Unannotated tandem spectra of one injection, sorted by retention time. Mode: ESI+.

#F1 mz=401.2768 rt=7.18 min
81.0733 (234)
95.0892 (228)
107.0907 (289)
109.1052 (424)
121.1068 (403)
123.0846 (517)
123.1217 (209)
133.1069 (246)
135.1211 (545)
145.1046 (264)
147.1199 (212)
149.1342 (254)
150.0700 (268)
151.0790 (9999)
152.0831 (1032)
153.0907 (291)
163.0777 (211)
165.0953 (281)
177.0941 (738)
177.1308 (247)
189.0936 (615)
190.0993 (241)
191.1102 (4321)
192.1136 (320)
195.1407 (251)
203.1114 (539)
203.1822 (265)
205.1267 (1609)
206.1282 (405)
217.1265 (264)
263.2040 (271)

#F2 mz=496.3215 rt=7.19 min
87.0478 (5758)
116.0756 (9428)
117.0951 (6454)
135.1209 (5443)
149.1381 (6264)
165.0934 (9999)
184.0782 (7275)
331.2265 (6710)
467.3167 (5190)
467.8196 (6644)
477.3053 (8036)
493.2941 (9874)
494.3190 (6835)

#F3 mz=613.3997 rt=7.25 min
103.0800 (3295)
115.0802 (754)
117.0948 (2056)
131.0739 (9999)
189.1163 (952)
201.0992 (764)
259.1486 (772)
279.2302 (907)
319.2314 (827)
345.1892 (817)
480.2829 (880)
577.3768 (9260)
577.8778 (6216)
578.3842 (2218)
610.3616 (746)
610.4744 (1069)
611.3627 (1330)

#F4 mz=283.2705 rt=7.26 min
67.0592 (1483)
69.0757 (3008)
71.0904 (879)
79.0592 (3327)
81.0748 (4245)
83.0533 (1046)
83.0900 (6904)
85.1063 (1084)
91.0590 (1456)
93.0741 (6782)
95.0897 (6889)
96.0936 (987)
97.0695 (5629)
97.1056 (5693)
105.0485 (887)
105.0731 (690)
107.0894 (8310)
108.0939 (779)
109.1060 (4763)
111.0842 (4008)
111.1205 (1405)
121.1049 (9623)
123.1206 (1329)
125.0996 (3100)
135.1204 (9999)
139.1152 (3706)
149.1357 (7782)
153.1308 (3300)
163.1522 (4445)
167.1472 (1057)
177.1664 (2973)
181.1619 (987)
191.1839 (1907)
195.1784 (825)
235.0034 (852)
247.2456 (2281)

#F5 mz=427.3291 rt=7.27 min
81.0744 (218)
95.0899 (282)
109.1049 (233)
123.0835 (330)
123.1204 (215)
135.1205 (484)
151.0789 (9999)
152.0822 (1106)
165.0939 (457)
177.0945 (498)
191.1095 (2499)
192.1121 (248)
203.1097 (286)
205.1255 (1369)
339.2234 (454)
357.2320 (339)

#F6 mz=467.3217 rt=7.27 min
151.0785 (554)
193.1209 (247)
194.1299 (919)
295.1696 (217)
315.2311 (226)
317.2468 (9999)
318.2503 (1905)
465.3023 (801)

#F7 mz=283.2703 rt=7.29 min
67.0604 (1883)
69.0753 (4602)
79.0594 (3403)
81.0750 (4746)
83.0535 (1564)
83.0905 (7255)
85.1046 (1028)
91.0585 (1356)
93.0741 (8471)
95.0899 (8510)
97.0690 (7446)
97.1056 (6679)
105.0734 (1487)
107.0896 (7612)
109.1056 (5507)
111.0845 (4140)
111.1203 (1806)
115.0782 (792)
121.1049 (9081)
122.1108 (1009)
123.1213 (1452)
125.0994 (3779)
125.1382 (804)
135.1205 (9999)
136.1224 (773)
137.1374 (763)
139.1154 (4340)
149.1357 (7363)
150.1391 (750)
153.1303 (3222)
163.1517 (3996)
167.1474 (1222)
177.1666 (2084)
191.1815 (1098)
235.0007 (776)
247.2456 (1791)

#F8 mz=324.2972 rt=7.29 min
62.0665 (1638)
67.0597 (1599)
69.0751 (875)
79.0588 (1918)
81.0748 (7035)
83.0893 (1301)
91.0581 (1877)
93.0741 (2634)
95.0899 (9789)
96.0929 (659)
97.0701 (791)
97.1055 (853)
98.0648 (670)
105.0735 (1725)
107.0898 (2322)
109.1051 (5278)
111.0845 (643)
119.0894 (1800)
121.1049 (1809)
123.1207 (2296)
133.1055 (2800)
135.1203 (1983)
137.1365 (1426)
147.1199 (1550)
149.1367 (1203)
151.1531 (474)
161.1360 (1521)
163.1518 (769)
175.1513 (865)
186.2244 (1074)
189.1686 (444)
245.2297 (737)
263.2405 (1001)
306.2817 (9999)
307.2686 (3205)
308.2703 (410)

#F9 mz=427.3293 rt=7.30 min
81.0754 (305)
95.0901 (387)
123.0860 (224)
123.1198 (242)
133.1040 (211)
135.1207 (397)
136.1235 (203)
147.1211 (277)
149.1360 (209)
151.0792 (9999)
152.0811 (900)
165.0928 (786)
177.0933 (527)
177.1676 (208)
191.1089 (2109)
203.1837 (360)
205.1252 (1058)
206.1296 (209)
339.2267 (501)
357.2341 (298)
413.3419 (238)

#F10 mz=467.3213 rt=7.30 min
67.0595 (551)
126.0724 (499)
151.0779 (1292)
194.1298 (459)
317.2479 (9999)
318.2529 (2869)
319.2615 (568)
465.2998 (5111)

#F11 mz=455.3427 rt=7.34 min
107.0885 (1439)
115.0400 (9999)
121.1050 (2677)
133.1073 (1453)
145.1064 (1111)
147.1200 (1539)
148.1241 (1539)
151.0800 (2492)
159.1214 (1951)
161.1360 (1966)
165.0944 (2978)
173.1368 (1168)
208.1439 (1310)
217.1240 (1225)
363.2866 (2365)
453.2681 (2707)

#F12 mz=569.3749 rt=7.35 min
87.0497 (2660)
99.0846 (1753)
103.0417 (2998)
103.0783 (1200)
108.0913 (3339)
117.0950 (5722)
131.0742 (1415)
132.1039 (2399)
163.0986 (1861)
165.0956 (9999)
166.0987 (1400)
175.1343 (2585)
177.1168 (1200)
233.1788 (5075)
303.1455 (1214)
361.1862 (1968)
362.1918 (1661)
419.2274 (3998)
420.2207 (1292)
477.2666 (1492)
533.3367 (2077)
535.3098 (2998)
540.3580 (2616)
540.8594 (3861)
541.3594 (1246)
567.3502 (1200)

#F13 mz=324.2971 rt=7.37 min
62.0652 (205)
67.0602 (471)
69.0754 (251)
79.0601 (352)
81.0758 (1539)
93.0745 (595)
95.0896 (1416)
98.0645 (250)
105.0736 (323)
107.0906 (341)
109.1051 (757)
119.0899 (215)
121.1043 (444)
123.1213 (247)
133.1044 (388)
135.1200 (445)
153.1285 (211)
161.1357 (255)
184.2090 (915)
186.2252 (9999)
187.2279 (787)
263.2415 (238)
306.2822 (1174)
307.2641 (373)

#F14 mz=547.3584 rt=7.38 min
87.0479 (4038)
99.0846 (2542)
103.0429 (2351)
104.1122 (3302)
108.0900 (1924)
115.0800 (3777)
117.0946 (4251)
157.1273 (3182)
175.1370 (6128)
184.0779 (9999)
236.0759 (3182)
317.1615 (2114)
331.2086 (1829)
375.2018 (5440)
390.2275 (1877)
433.2487 (4846)
491.2915 (2375)
492.2911 (2375)
505.3358 (1995)
508.3495 (3041)
518.3406 (3325)
518.8472 (2661)
523.3265 (2281)
544.3650 (3348)
545.3674 (4323)

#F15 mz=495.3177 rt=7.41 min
131.0738 (2278)
133.1052 (1677)
157.1029 (1508)
165.0952 (2416)
184.0776 (1169)
187.0752 (1861)
327.2317 (1246)
413.3063 (1231)
492.2866 (1939)
493.2935 (9999)

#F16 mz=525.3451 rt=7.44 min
104.1113 (2894)
159.1073 (864)
184.0757 (9999)
185.0808 (883)
341.3049 (789)
447.2615 (836)
479.2764 (808)
496.3299 (1635)
496.8281 (808)
505.2998 (883)

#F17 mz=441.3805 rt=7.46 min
93.0743 (2212)
95.0903 (7314)
105.0748 (2898)
107.0894 (2605)
109.1054 (4802)
111.0846 (2641)
119.0887 (3798)
121.1054 (5234)
123.1214 (3430)
133.1049 (6684)
135.1208 (8471)
139.1158 (2081)
145.1042 (2661)
147.1198 (4980)
149.1374 (6674)
159.1207 (4116)
161.1357 (6933)
163.1521 (9999)
165.0949 (2849)
173.1367 (2580)
175.1518 (5414)
177.1685 (4267)
187.1516 (3403)
189.1670 (6376)
191.1825 (1954)
201.1666 (4087)
203.1823 (7509)
215.1822 (5244)
217.1973 (3120)
219.1789 (3510)
221.1921 (3261)
227.1830 (2514)
229.1982 (6845)
247.2087 (2287)
423.3631 (4262)
441.3753 (2005)

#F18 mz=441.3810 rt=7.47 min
81.0744 (2478)
95.0896 (8471)
105.0719 (2341)
107.0898 (7406)
109.1056 (6923)
111.0841 (3122)
119.0896 (5073)
121.1059 (5859)
123.1208 (3928)
133.1045 (5458)
135.1205 (7309)
145.1045 (3527)
147.1196 (7758)
149.1356 (5912)
151.0783 (3064)
159.1196 (4633)
161.1363 (8178)
163.1527 (9706)
173.1356 (3303)
175.1509 (7734)
177.1674 (5458)
187.1508 (2866)
189.1672 (5693)
191.1104 (2462)
191.1818 (2226)
201.1673 (5336)
203.1819 (9999)
215.1831 (7118)
217.1991 (3479)
219.1770 (3288)
221.1921 (3100)
229.1975 (7245)
247.2091 (4589)
269.2285 (2347)
423.3637 (6987)
441.3750 (2605)

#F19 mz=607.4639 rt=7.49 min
103.0801 (77)
131.0740 (334)
165.0944 (1030)
166.0994 (150)
293.2105 (310)
337.2366 (2700)
338.2397 (529)
339.2424 (58)
569.3647 (134)
569.8602 (57)
605.3707 (540)
605.8724 (256)
607.4550 (9999)

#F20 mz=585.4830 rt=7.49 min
81.0754 (718)
95.0895 (942)
107.0891 (388)
109.1050 (951)
111.1222 (397)
119.0902 (312)
121.1044 (535)
123.1204 (892)
131.0758 (783)
133.1069 (419)
135.1209 (871)
137.1362 (760)
147.1209 (771)
149.1368 (363)
151.1515 (363)
155.1125 (373)
161.1365 (473)
165.1297 (467)
173.1383 (330)
179.1475 (523)
209.1582 (376)
217.1968 (967)
235.2090 (1131)
243.2128 (800)
253.2182 (883)
261.2247 (2700)
262.2277 (483)
279.2344 (9999)
280.2378 (2334)
297.2451 (2237)
298.2494 (311)
547.3478 (488)
547.8483 (336)
567.4612 (921)
583.3563 (2165)
583.8607 (1476)

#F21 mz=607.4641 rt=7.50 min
117.0954 (65)
131.0759 (206)
165.0955 (720)
166.0983 (119)
177.1305 (218)
263.1682 (68)
293.2119 (382)
294.2138 (75)
337.2377 (3156)
338.2412 (653)
339.2404 (87)
569.3684 (145)
569.8591 (74)
605.3727 (644)
605.8749 (252)
607.4563 (9999)

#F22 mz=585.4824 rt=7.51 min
81.0758 (649)
83.0903 (371)
95.0885 (850)
109.1057 (668)
117.0955 (421)
121.1052 (773)
123.1202 (798)
131.0741 (726)
135.1203 (1001)
137.1367 (980)
139.1149 (460)
147.1212 (607)
149.1358 (639)
151.1163 (371)
151.1503 (471)
153.1297 (505)
159.1216 (412)
161.1355 (598)
165.1300 (494)
177.1292 (659)
217.2000 (583)
223.1749 (467)
235.2065 (701)
243.2127 (765)
253.2189 (593)
261.2248 (2619)
262.2323 (537)
279.2346 (9999)
280.2393 (2298)
297.2450 (2395)
298.2490 (580)
547.3470 (1169)
547.8562 (487)
567.4636 (694)
583.3575 (2976)
583.8567 (1677)

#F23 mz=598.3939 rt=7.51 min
103.0779 (1681)
108.0906 (1855)
111.1219 (1366)
115.0786 (1401)
117.0960 (5795)
126.0261 (1698)
131.0747 (7194)
175.1385 (4341)
208.0668 (1646)
227.1434 (1593)
279.2328 (1505)
297.2461 (2207)
313.2005 (1681)
337.2603 (3151)
338.2605 (1418)
403.3589 (1558)
419.2216 (2100)
462.2665 (5620)
463.2764 (2872)
562.3734 (9999)
562.8683 (7407)
563.3769 (3484)
569.3751 (1488)
569.8824 (1979)
595.3810 (1453)

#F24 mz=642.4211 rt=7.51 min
87.0499 (2250)
99.0876 (2573)
103.0439 (3495)
108.0898 (1909)
115.0804 (1894)
117.0945 (9999)
131.0744 (3737)
133.0975 (1618)
157.1278 (2701)
165.0931 (2734)
175.1376 (4888)
186.1280 (1634)
233.1761 (2394)
253.1282 (1715)
351.1708 (1407)
369.1627 (2006)
371.1694 (2071)
387.1608 (1489)
469.3661 (1650)
542.2539 (2056)
606.3962 (3706)
606.8986 (2815)
613.4128 (2363)
613.9085 (1586)
614.4053 (1424)
639.4705 (1230)

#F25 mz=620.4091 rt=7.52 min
87.0494 (1992)
99.0837 (1880)
103.0435 (2216)
103.0789 (1469)
115.0807 (1270)
117.0953 (8368)
131.0747 (3712)
137.1098 (1208)
148.0085 (1345)
157.1248 (4011)
175.1367 (4235)
233.1795 (2253)
289.9494 (984)
321.2463 (2353)
347.1684 (1519)
371.2165 (971)
393.9722 (2477)
405.2112 (1320)
413.9740 (1283)
455.9867 (1619)
463.2558 (1133)
475.9980 (2304)
477.9906 (3375)
484.2490 (1817)
540.0096 (9999)
558.0206 (3214)
584.3842 (3712)
584.8839 (2515)
585.3881 (1943)
591.3900 (1893)
591.9058 (1507)
617.3945 (1532)
618.3962 (1233)

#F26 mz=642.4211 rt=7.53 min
81.0344 (1759)
87.0501 (1805)
99.0856 (2227)
101.1022 (1893)
103.0422 (2538)
103.0828 (2161)
105.0752 (2606)
108.0913 (2850)
115.0788 (1738)
117.0946 (9999)
131.0760 (3052)
147.0686 (2694)
157.1088 (3386)
157.1279 (3741)
165.0946 (3318)
175.1370 (7820)
177.1198 (1915)
207.1214 (2983)
233.1777 (6327)
331.2152 (1826)
369.1721 (2361)
391.1962 (4053)
449.2355 (1759)
469.3705 (2806)
565.3206 (3118)
613.9103 (3787)
614.4099 (2272)
623.3727 (1871)
640.3893 (1738)

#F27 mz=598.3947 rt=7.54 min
81.0368 (1709)
87.0483 (2597)
103.0425 (1674)
108.0885 (1504)
117.0949 (9999)
123.0487 (1435)
131.0748 (4801)
147.0695 (1538)
157.1271 (2580)
163.0999 (2341)
175.1359 (7675)
176.1393 (1794)
186.1303 (1692)
213.1665 (1367)
227.1478 (1657)
233.1819 (3537)
279.2370 (1555)
291.2238 (1555)
303.1429 (1538)
313.2043 (2341)
319.2403 (1862)
337.2584 (3503)
361.1848 (1845)
371.2478 (1777)
419.2254 (1982)
457.3371 (4511)
462.2722 (5912)
463.2721 (2307)
562.3688 (3041)
562.8726 (3212)
563.3693 (2785)
569.3790 (5075)
569.8982 (1487)
570.3937 (1418)

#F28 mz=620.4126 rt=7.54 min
59.0565 (1223)
87.0500 (2161)
99.0857 (2238)
103.0435 (3043)
108.0905 (1500)
117.0952 (4344)
131.0734 (1809)
137.1125 (1588)
157.1264 (1477)
163.0993 (1191)
175.1379 (4950)
186.1275 (1455)
233.1741 (1180)
347.1654 (1720)
405.2076 (1223)
415.9824 (1709)
447.2986 (1069)
455.9946 (2524)
463.2499 (1488)
475.9896 (1543)
477.9947 (2547)
521.2857 (1125)
540.0062 (9999)
541.0109 (1135)
558.0231 (2789)
559.0194 (1102)
579.3357 (1180)
584.3923 (1797)
591.3946 (1930)
591.8961 (2700)
617.3690 (1356)

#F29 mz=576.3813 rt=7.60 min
87.0493 (6181)
99.0867 (9459)
103.0437 (8187)
105.0745 (3566)
108.0921 (6527)
109.1066 (3630)
115.0798 (3281)
117.0953 (8502)
125.1013 (3185)
132.1052 (2675)
151.1160 (3727)
157.1245 (4842)
175.1386 (9235)
214.0849 (2642)
217.1967 (5224)
233.1778 (6053)
235.2098 (5509)
253.2142 (2930)
255.1623 (2866)
276.0730 (3503)
371.2498 (2706)
375.1995 (5063)
433.2410 (5799)
491.2805 (4490)
547.3677 (9999)
547.8692 (3790)
574.3896 (2516)

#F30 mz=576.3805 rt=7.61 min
87.0481 (7683)
99.0846 (6147)
103.0424 (5458)
108.0913 (4387)
115.0785 (7431)
117.0942 (9999)
157.1251 (4734)
175.1364 (9057)
235.2157 (2570)
253.2197 (3668)
276.0669 (3825)
317.1583 (4576)
375.2043 (4201)
433.2458 (2791)
491.2819 (2635)
547.3675 (9340)
547.8849 (6806)
548.3641 (3762)
574.3802 (2729)

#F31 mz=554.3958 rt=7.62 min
87.0492 (5902)
117.0973 (7757)
145.0917 (9999)
157.1265 (5847)
313.2784 (7923)
411.3613 (4262)
517.6680 (5190)
518.3478 (5135)
518.8459 (4646)
525.3546 (5190)
525.8537 (8249)

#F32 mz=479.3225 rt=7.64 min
81.0739 (725)
95.0905 (664)
165.0936 (3807)
173.1323 (672)
175.1523 (838)
187.0386 (1493)
191.1088 (969)
287.2041 (812)
315.2394 (1039)
327.1924 (1624)
395.2566 (9999)
396.2641 (3799)
461.3043 (1441)

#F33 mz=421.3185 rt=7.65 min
83.0903 (405)
105.0725 (424)
109.1055 (1047)
131.0878 (419)
133.1059 (433)
135.0817 (368)
135.1228 (386)
137.0654 (661)
138.0650 (507)
147.1226 (1568)
149.1368 (563)
157.1066 (447)
161.1363 (656)
165.0943 (9999)
166.0984 (1094)
177.0943 (926)
178.0981 (489)
179.1064 (572)
187.1518 (712)
189.1696 (805)
191.1111 (484)
201.1673 (493)
205.1245 (1489)
231.1395 (484)

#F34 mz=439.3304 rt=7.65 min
81.0746 (692)
93.0736 (1548)
95.0901 (654)
105.0749 (558)
107.0899 (1782)
109.1056 (1686)
119.0895 (1285)
121.1048 (1562)
123.0490 (584)
123.1199 (748)
133.1052 (964)
135.0842 (432)
135.1196 (2531)
145.1057 (876)
147.1205 (3003)
149.1012 (978)
151.0793 (485)
157.1060 (365)
159.1198 (751)
161.1366 (1864)
163.1517 (496)
165.0946 (9999)
166.0963 (757)
175.1533 (707)
177.0944 (1241)
177.1324 (429)
179.1091 (622)
187.1154 (549)
187.1526 (859)
189.1649 (505)
191.1113 (704)
203.1823 (2004)
205.1268 (2442)
206.1299 (470)
231.1402 (511)
271.1752 (394)

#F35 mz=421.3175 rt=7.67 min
83.0911 (393)
93.0748 (479)
95.0911 (766)
105.0764 (408)
107.0888 (438)
109.1042 (721)
119.0923 (433)
121.1054 (474)
123.1186 (453)
131.0896 (398)
133.1045 (590)
135.1207 (569)
145.1059 (1099)
147.1209 (897)
159.1218 (993)
161.1383 (998)
163.1493 (453)
165.0944 (9999)
166.0986 (1492)
173.1361 (393)
177.0974 (630)
187.1505 (499)
190.1021 (569)
201.1708 (1194)
203.1835 (948)
205.1261 (1094)
217.1956 (494)
231.1459 (509)

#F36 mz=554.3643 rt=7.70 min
278.2544 (242)
389.2511 (282)
447.2573 (261)
505.3016 (236)
517.2883 (322)
525.3511 (436)
525.8536 (328)
554.3561 (9999)

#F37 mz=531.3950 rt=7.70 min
496.3280 (423)
531.3874 (9999)

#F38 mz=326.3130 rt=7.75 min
62.0665 (1539)
67.0603 (647)
69.0745 (1465)
79.0594 (1081)
81.0748 (1946)
82.0782 (302)
83.0899 (2661)
84.0922 (413)
91.0584 (320)
93.0742 (2457)
94.0756 (299)
95.0901 (3825)
96.0951 (338)
97.0690 (597)
97.1061 (1725)
98.0637 (352)
107.0896 (2055)
109.1049 (1857)
111.1208 (1024)
121.1046 (2536)
122.1095 (413)
123.1196 (519)
125.1007 (612)
135.1211 (4238)
136.1244 (281)
137.1364 (359)
149.1363 (1288)
153.1309 (459)
163.1534 (473)
177.1661 (284)
191.1819 (452)
247.2441 (459)
265.2547 (1124)
308.2978 (9999)
309.2828 (6196)
310.2845 (1643)

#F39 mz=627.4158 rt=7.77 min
87.0490 (4655)
97.0686 (1129)
99.0848 (4893)
101.1015 (1032)
103.0434 (2559)
108.0903 (3140)
115.0806 (1333)
117.0962 (9999)
131.0740 (1311)
137.1078 (1032)
157.1250 (4193)
163.1016 (1430)
165.1311 (924)
175.1370 (4365)
176.1380 (924)
233.1807 (2850)
303.1442 (1322)
313.2009 (1913)
331.2113 (1108)
361.1839 (3408)
371.2494 (1215)
389.2539 (1526)
419.2233 (2602)
477.2740 (1301)
535.3148 (1935)
591.3998 (1677)
593.3554 (2678)
598.4069 (3312)
598.8984 (2451)
599.4049 (1011)
624.0244 (1419)

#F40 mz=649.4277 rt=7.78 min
87.0495 (2298)
99.0858 (2394)
101.0637 (1163)
103.0423 (1163)
115.0795 (2052)
117.0941 (9999)
157.1264 (3777)
175.1364 (4817)
207.1300 (1108)
215.1437 (1232)
233.1773 (3367)
313.2018 (1833)
331.2147 (1204)
347.1691 (2831)
377.2207 (1094)
389.2563 (1793)
405.2136 (3419)
463.2502 (1847)
505.3347 (1190)
521.2986 (1683)
579.3441 (1395)
591.3920 (1957)
591.7189 (1410)
620.4120 (3681)
620.9150 (1957)
621.4153 (1573)
637.3856 (2394)
638.3806 (1108)
647.3586 (1737)
647.4053 (1833)
647.4531 (1656)

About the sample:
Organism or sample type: Mus musculus
MS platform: impact
Study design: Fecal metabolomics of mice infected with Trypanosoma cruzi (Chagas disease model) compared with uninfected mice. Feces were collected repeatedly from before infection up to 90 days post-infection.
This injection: latitude and longitude as deposited: 32.84 N, 117.26 W; material: feces; time: day 14 post-infection; infection phase: post; method: LC-MS C18 positive ESI, maXis Impact; treatment: Trypanosoma cruzi infection (CL+Luc); extract: 50% methanol; health: Chagas disease (infected)
